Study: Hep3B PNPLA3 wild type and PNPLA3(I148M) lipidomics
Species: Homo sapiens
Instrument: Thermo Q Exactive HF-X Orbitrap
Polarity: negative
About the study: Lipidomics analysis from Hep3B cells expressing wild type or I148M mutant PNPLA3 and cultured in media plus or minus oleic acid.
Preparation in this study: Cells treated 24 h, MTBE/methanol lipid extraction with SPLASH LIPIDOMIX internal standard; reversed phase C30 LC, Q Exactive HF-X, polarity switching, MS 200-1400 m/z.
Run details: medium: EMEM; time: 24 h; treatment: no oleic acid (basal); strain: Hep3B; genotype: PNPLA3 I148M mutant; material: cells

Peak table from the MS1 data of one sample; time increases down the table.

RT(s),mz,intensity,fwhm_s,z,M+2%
604,1580.0889,9.9e4,5,1,-
604,927.5943,8.4e4,10,-,-
604,481.4625,6.5e4,39,-,-
604,1029.5116,5.8e4,9,-,-
604,206.0129,5.1e4,8,-,-
605,938.5260,9.6e4,12,-,-
606,824.4537,3.6e5,11,1,-
606,1022.6617,3.3e5,9,1,-
606,1848.2137,1.4e5,7,1,79
606,825.0029,1.2e5,12,1,-
606,206.1416,1.2e5,13,-,-
606,1555.0751,8.1e4,9,-,-
607,835.5312,2.6e5,13,-,-
607,1630.1068,1.8e5,6,1,46
607,1136.6556,1.6e5,10,1,-
607,841.5349,1.4e5,12,-,-
607,824.4274,1.4e5,8,-,-
607,926.5924,9.0e4,10,-,-
607,206.3871,7.5e4,10,-,-
608,825.4781,1.8e5,8,-,-
608,724.4946,9.8e4,9,-,-
609,918.5478,2.5e5,13,1,-
609,830.5176,1.3e5,5,-,-
609,872.5379,7.9e4,10,-,-
609,216.8793,4.9e4,5,-,-
610,895.5349,3.1e5,6,1,-
610,300.0965,7.8e4,5,-,-
610,294.1795,7.6e4,13,-,-
610,660.4613,6.4e4,4,-,-
611,871.5340,2.0e5,11,-,-
612,866.4496,2.5e5,7,1,-
612,1542.0568,2.2e5,13,-,-
612,742.3513,1.7e5,6,-,-
612,730.7017,1.6e5,7,-,-
612,736.1290,1.6e5,9,-,-
612,736.8710,1.4e5,8,-,-
613,1473.9884,3.0e5,5,1,54
613,872.4679,3.0e5,8,-,-
613,214.4149,2.1e5,8,-,-
613,838.5395,1.7e5,5,-,-
